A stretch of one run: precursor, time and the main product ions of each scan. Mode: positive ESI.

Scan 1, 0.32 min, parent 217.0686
Mz = { 190.962,176.939,174.985,172.952,158.926,154.941,147.000,136.931,130.932,120.980,118.921,98.976,84.960,82.982 };
rel = { 32,14,10,56,19,61,8,100,11,8,26,13,25,10 };

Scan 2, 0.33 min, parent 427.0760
Mz = { 321.047,297.051,280.042,279.038,261.028,237.027,219.018,214.968,201.006,182.997,177.008,158.997,143.002,98.976 };
rel = { 10,13,11,100,50,13,27,5,14,5,10,14,10,6 };

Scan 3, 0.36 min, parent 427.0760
Mz = { 321.047,297.048,280.042,279.038,261.028,237.026,231.015,219.020,201.008,195.020,177.006,170.998,158.995,143.001 };
rel = { 13,22,16,100,52,19,10,16,29,11,14,9,11,10 };

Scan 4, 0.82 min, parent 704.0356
Mz = { 685.973,646.025,645.009,644.010,602.024 };
rel = { 5,4,18,100,15 };

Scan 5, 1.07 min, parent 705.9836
Mz = { 705.979,645.010,644.012,622.028,603.026,602.024 };
rel = { 26,13,100,8,3,16 };

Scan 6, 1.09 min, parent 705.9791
Mz = { 705.979,685.971,645.016,644.011,622.032,602.022 };
rel = { 28,3,12,100,5,15 };

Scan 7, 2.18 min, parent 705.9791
Mz = { 705.983,646.027,645.014,644.010,602.021,582.020 };
rel = { 25,3,14,100,13,4 };

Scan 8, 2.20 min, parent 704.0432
Mz = { 685.967,645.013,644.010,602.021 };
rel = { 4,17,100,17 };

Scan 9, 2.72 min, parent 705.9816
Mz = { 705.984,645.009,644.011,643.915,622.034,603.018,602.020,582.018 };
rel = { 25,14,100,3,4,3,12,4 };

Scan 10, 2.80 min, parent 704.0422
Mz = { 645.009,644.010,622.032,602.028 };
rel = { 13,100,4,12 };

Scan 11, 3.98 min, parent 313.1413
Mz = { 313.141,291.128,277.095,269.115,251.080,233.069,207.055,189.045,183.078,163.028,161.065,160.057,145.017,139.053 };
rel = { 100,60,27,20,34,25,44,23,19,30,63,16,16,33 };

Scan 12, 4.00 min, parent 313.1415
Mz = { 313.143,291.129,277.095,269.115,251.080,233.068,207.054,189.044,163.027,161.067,160.059,148.058,139.053,126.045 };
rel = { 100,48,30,30,44,35,46,30,34,47,24,20,40,25 };

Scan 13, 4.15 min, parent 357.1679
Mz = { 357.168,335.155,321.124,277.096,251.079,233.069,207.054,189.044,183.079,182.071,163.027,161.065,139.053,99.044 };
rel = { 100,32,10,26,20,19,23,14,12,11,11,25,11,12 };

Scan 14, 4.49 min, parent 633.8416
Mz = { 633.841,631.835,631.334,630.832,630.330,525.287,481.261,437.235,393.209,349.183,305.157,261.130,133.086,89.060 };
rel = { 100,7,22,55,50,5,8,11,8,7,6,5,15,11 };

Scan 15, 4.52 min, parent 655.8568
Mz = { 655.854,653.847,653.346,652.845,652.343,525.287,481.261,437.235,393.209,349.183,305.157,177.112,133.086,89.060 };
rel = { 100,7,24,50,51,6,9,10,8,6,6,5,14,11 };

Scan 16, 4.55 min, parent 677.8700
Mz = { 677.865,675.858,675.357,674.856,674.355,525.286,481.260,437.234,393.208,349.183,305.156,177.112,133.085,89.060 };
rel = { 100,8,21,48,47,5,8,8,7,6,6,5,14,11 };

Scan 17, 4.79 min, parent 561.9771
Mz = { 560.291,559.956,526.287,525.281,481.255,437.230,393.204,349.179,305.153,261.127,177.110,133.084,89.059,87.043 };
rel = { 60,76,14,52,56,53,32,24,29,15,36,100,85,22 };

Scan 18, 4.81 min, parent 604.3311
Mz = { 570.311,569.306,526.284,525.281,482.258,481.255,437.230,393.204,349.180,305.153,177.110,133.084,89.059,87.043 };
rel = { 17,61,19,84,18,76,57,38,32,22,45,100,81,17 };

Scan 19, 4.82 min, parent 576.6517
Mz = { 574.965,574.631,569.307,526.284,525.282,481.255,437.230,393.203,349.180,305.153,177.110,133.084,89.059,87.042 };
rel = { 66,100,50,14,50,52,40,33,23,16,28,84,84,14 };

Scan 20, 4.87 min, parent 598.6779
Mz = { 581.954,574.633,569.307,525.279,481.254,437.229,393.205,349.177,305.151,177.110,133.084,131.069,89.059,87.043 };
rel = { 10,9,27,24,30,21,13,11,10,35,100,10,81,15 };

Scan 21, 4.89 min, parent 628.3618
Mz = { 613.330,611.310,569.305,525.280,481.254,437.231,393.204,349.179,305.152,177.110,137.057,133.084,89.059,87.043 };
rel = { 16,10,32,28,26,22,17,15,12,40,11,100,73,16 };

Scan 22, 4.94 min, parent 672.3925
Mz = { 657.371,613.341,570.317,569.315,525.286,481.263,437.235,393.208,349.182,221.139,177.112,133.086,89.060,87.045 };
rel = { 14,31,11,51,38,36,27,24,18,11,35,100,62,17 };

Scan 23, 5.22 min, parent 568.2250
Mz = { 546.210,545.209,528.203,527.198,509.187,491.177,465.253,448.247,447.242,430.236,429.231,411.221,393.211,355.264 };
rel = { 12,41,25,100,24,12,16,14,50,12,47,43,16,12 };

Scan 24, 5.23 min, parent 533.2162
Mz = { 533.217,483.264,465.255,435.247,418.240,417.239,416.315,415.321,415.240,414.269,413.265,355.263,144.937,142.939 };
rel = { 17,6,4,19,9,25,4,8,11,4,11,6,4,100 };

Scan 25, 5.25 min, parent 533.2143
Mz = { 533.216,531.359,484.271,483.263,466.253,465.250,463.233,447.246,435.251,429.235,417.240,413.269,355.269,142.938 };
rel = { 23,10,28,94,9,37,6,22,12,8,22,18,7,100 };

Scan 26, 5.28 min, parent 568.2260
Mz = { 546.214,545.209,528.200,527.199,509.187,465.252,448.246,447.242,430.236,429.231,412.224,411.222,393.212,355.263 };
rel = { 20,54,29,100,30,11,14,48,18,63,18,68,19,11 };

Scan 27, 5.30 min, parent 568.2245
Mz = { 545.209,529.197,528.204,527.198,509.186,471.303,465.250,448.246,447.243,430.234,429.233,411.219,393.211,356.268 };
rel = { 53,11,31,100,27,28,17,14,46,18,50,36,25,10 };

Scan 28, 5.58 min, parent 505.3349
Mz = { 505.336,465.247,373.274,355.264,157.097 };
rel = { 100,3,3,15,3 };

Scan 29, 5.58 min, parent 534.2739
Mz = { 512.260,511.260,483.264,466.257,465.252,448.248,447.242,435.240,430.229,429.232,417.244,411.222,335.192,142.939 };
rel = { 12,28,29,33,100,16,71,8,12,18,9,11,8,16 };

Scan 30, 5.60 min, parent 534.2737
Mz = { 512.261,511.259,484.265,483.266,466.254,465.255,448.243,447.244,447.197,430.238,429.231,353.198,335.186,142.939 };
rel = { 10,19,9,26,31,100,13,50,8,8,17,8,17,27 };

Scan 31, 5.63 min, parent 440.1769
Mz = { 354.205,353.199,336.194,335.191,333.171,318.181,317.179,300.152,265.112 };
rel = { 10,60,22,100,4,5,26,6,4 };

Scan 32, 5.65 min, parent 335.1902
Mz = { 335.189,318.189,317.180,128.984,110.976,97.968 };
rel = { 100,4,35,5,7,4 };

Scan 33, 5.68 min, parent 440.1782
Mz = { 354.207,353.201,353.154,336.192,335.190,335.151,318.180,317.179,300.153,283.120 };
rel = { 13,65,4,22,100,5,8,32,4,3 };

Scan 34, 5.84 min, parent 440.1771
Mz = { 354.204,353.200,337.198,336.193,335.189,318.184,317.180,265.110 };
rel = { 12,58,6,21,100,5,23,4 };

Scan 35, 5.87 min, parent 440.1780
Mz = { 354.202,353.201,337.206,336.194,335.189,333.169,318.180,317.179,265.104 };
rel = { 12,63,4,24,100,3,10,29,4 };

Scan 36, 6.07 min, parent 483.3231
Mz = { 461.254,445.299,443.242,442.288,428.853,424.275,354.202,353.199,336.193,335.189,318.179,317.179,203.055 };
rel = { 7,11,3,3,4,8,13,58,23,100,6,15,3 };

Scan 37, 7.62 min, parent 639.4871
Mz = { 639.490,376.246,375.242,359.233,358.234,357.231,340.225,339.221,321.211 };
rel = { 23,8,32,3,18,100,12,71,11 };

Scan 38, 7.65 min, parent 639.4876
Mz = { 639.490,636.374,525.297,376.245,375.242,359.236,358.234,357.232,357.186,355.218,340.226,339.221,321.214,165.092 };
rel = { 23,5,4,7,36,4,29,100,6,4,11,62,12,5 };

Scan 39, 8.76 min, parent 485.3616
Mz = { 485.360,483.380 };
rel = { 100,11 };

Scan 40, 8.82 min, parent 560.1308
Mz = { 560.135,558.326,358.069,357.067,301.059,287.006,281.048,225.059 };
rel = { 100,14,29,18,13,11,12,14 };

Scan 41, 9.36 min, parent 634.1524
Mz = { 634.152,361.029,359.066,358.070,357.069,356.073,355.071,301.063,299.061,286.011,285.008,225.061,224.067,223.063 };
rel = { 100,24,23,44,56,33,30,31,28,20,20,35,20,25 };

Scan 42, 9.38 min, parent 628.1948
Mz = { 371.102,359.029,357.068,356.072,355.070,300.062,299.063,285.010,281.052,267.000,225.045,224.065,223.063,73.048 };
rel = { 24,24,19,42,100,16,70,41,13,12,30,14,66,13 };

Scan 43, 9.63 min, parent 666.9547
Mz = { 524.505,261.167,226.950,200.121,87.044 };
rel = { 39,28,32,29,100 };

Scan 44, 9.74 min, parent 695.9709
Mz = { 693.483,658.475,475.287,417.244,203.130,117.088,87.044 };
rel = { 38,55,57,60,39,37,100 };

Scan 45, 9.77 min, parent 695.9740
Mz = { 675.954,675.448,203.129,145.088,101.098,87.044 };
rel = { 18,22,21,27,20,100 };

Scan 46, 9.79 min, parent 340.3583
Mz = { 340.358,88.077 };
rel = { 100,11 };

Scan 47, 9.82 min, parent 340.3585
Mz = { 340.359,88.076 };
rel = { 100,17 };

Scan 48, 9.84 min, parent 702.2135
Mz = { 698.953,698.458,429.092,371.101,359.029,357.067,356.072,355.069,299.062,297.085,285.009,281.050,223.065,149.044 };
rel = { 45,15,23,26,52,22,39,100,55,15,38,17,47,15 };

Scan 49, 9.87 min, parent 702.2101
Mz = { 698.953,429.090,371.102,360.030,359.029,357.069,356.069,355.070,300.063,299.060,285.011,224.064,223.063,73.047 };
rel = { 17,26,34,16,55,28,32,100,15,59,32,14,43,14 };

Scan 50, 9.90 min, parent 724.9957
Mz = { 723.496,704.484,417.243,261.168,233.178,203.127,175.136,87.045 };
rel = { 36,29,23,30,31,31,36,100 };

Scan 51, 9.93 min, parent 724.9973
Mz = { 723.494,707.453,704.969,475.294,261.172,203.127,200.122,175.132,117.091,87.045,81.031 };
rel = { 11,12,10,15,13,28,12,16,11,100,10 };

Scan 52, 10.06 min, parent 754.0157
Mz = { 261.170,255.159,203.128,145.088,87.045 };
rel = { 16,18,33,24,100 };

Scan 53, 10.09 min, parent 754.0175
Mz = { 751.513,734.000,591.367,417.245,261.174,203.128,200.124,117.093,99.080,87.045 };
rel = { 11,15,14,13,13,20,11,16,14,100 };

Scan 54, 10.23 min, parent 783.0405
Mz = { 780.512,261.167,233.175,203.127,175.131,145.087,87.044 };
rel = { 16,21,22,54,23,20,100 };

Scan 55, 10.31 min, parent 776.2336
Mz = { 430.092,429.092,371.103,359.029,357.068,356.071,355.070,300.068,299.062,297.083,285.008,281.052,225.044,223.065 };
rel = { 15,23,38,31,26,37,100,12,47,15,18,15,14,36 };

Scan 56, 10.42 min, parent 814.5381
Mz = { 814.539,812.053,261.172,229.138,203.128,200.123,145.085,87.045 };
rel = { 100,4,3,3,12,8,4,28 };

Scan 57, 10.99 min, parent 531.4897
Mz = { 531.488,529.363,226.951,158.965,90.977 };
rel = { 100,4,7,9,10 };

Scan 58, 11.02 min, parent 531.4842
Mz = { 531.485,529.381,529.342,158.966,90.978 };
rel = { 100,6,5,6,4 };

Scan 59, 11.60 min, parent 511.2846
Mz = { 158.964,144.937,142.939 };
rel = { 15,5,100 };

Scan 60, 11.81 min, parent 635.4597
Mz = { 633.411,569.473,568.477,567.473,226.950,158.964 };
rel = { 4,7,40,100,11,5 };

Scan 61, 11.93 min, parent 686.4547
Mz = { 686.453,671.124,394.746,243.943,226.949,203.129,90.976,87.045,80.948 };
rel = { 100,6,6,6,13,6,5,11,5 };

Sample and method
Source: Mus musculus
Instrument: maXis
Preparation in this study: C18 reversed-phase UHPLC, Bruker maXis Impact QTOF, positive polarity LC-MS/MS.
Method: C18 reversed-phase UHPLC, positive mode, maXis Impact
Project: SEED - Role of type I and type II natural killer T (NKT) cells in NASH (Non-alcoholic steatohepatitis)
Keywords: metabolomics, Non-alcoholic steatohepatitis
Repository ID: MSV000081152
